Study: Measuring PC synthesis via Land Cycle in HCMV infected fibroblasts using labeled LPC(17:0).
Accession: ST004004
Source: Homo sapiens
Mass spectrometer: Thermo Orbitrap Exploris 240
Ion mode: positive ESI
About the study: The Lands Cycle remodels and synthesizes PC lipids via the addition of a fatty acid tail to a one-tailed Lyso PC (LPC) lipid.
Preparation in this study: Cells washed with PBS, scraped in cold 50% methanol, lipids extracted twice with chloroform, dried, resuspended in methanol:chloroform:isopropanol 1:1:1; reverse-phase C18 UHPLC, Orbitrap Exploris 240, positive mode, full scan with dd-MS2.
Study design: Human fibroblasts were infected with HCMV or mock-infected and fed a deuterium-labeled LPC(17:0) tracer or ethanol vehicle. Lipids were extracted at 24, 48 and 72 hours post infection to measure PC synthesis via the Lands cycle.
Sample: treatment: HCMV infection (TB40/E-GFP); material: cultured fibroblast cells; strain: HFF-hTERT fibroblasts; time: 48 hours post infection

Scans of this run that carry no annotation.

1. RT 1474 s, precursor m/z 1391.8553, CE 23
151.9639 100
229.2879 81
380.4453 79
566.8527 82
824.7421 88

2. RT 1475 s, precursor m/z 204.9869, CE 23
52.0791 11
100.0609 10
184.9607 12
204.9870 100

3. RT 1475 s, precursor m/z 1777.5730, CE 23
168.6218 59
202.0887 100
203.5075 67
215.2252 54
295.3961 52
337.7044 64
410.0838 58

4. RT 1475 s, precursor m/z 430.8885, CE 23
93.9992 30
338.9078 39
360.0293 45
361.0257 100
364.0995 38
370.8577 42

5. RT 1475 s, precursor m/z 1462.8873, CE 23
180.0241 88
211.2145 85
528.8993 94
550.2579 81
733.4006 79
753.5331 100
1038.3307 91

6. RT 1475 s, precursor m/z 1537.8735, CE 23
202.3301 86
246.8523 78
283.4541 97
349.2381 83
423.8797 81
553.4803 100
998.9305 84

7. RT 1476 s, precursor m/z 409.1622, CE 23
80.9532 31
114.9711 30
199.9277 32
273.0245 30
306.1090 30
409.1615 100

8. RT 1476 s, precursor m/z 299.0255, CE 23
92.0349 99
126.8554 88
137.1383 84
137.1524 100
268.0168 93
294.8903 94

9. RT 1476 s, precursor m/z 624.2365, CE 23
71.6240 91
100.3325 87
101.6907 88
102.3218 77
111.5473 100
112.6887 98
120.3436 85
177.4202 97
184.7606 97
340.9969 79
514.2590 89
612.9575 86

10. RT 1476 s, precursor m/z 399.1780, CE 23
69.9135 2
83.0029 3
89.0013 3
92.0249 3
120.0687 3
248.1170 3
252.9081 3
399.1777 100

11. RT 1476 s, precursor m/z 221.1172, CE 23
52.9132 6
59.9133 7
90.9768 26
104.0299 6
118.1222 6
198.9272 6
221.1172 100

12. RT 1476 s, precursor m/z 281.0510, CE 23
52.5805 50
53.4482 45
54.5625 43
54.6006 45
55.9581 40
71.5389 38
82.7944 41
98.7953 41
112.4008 47
171.6199 39
230.0021 46
281.0518 100
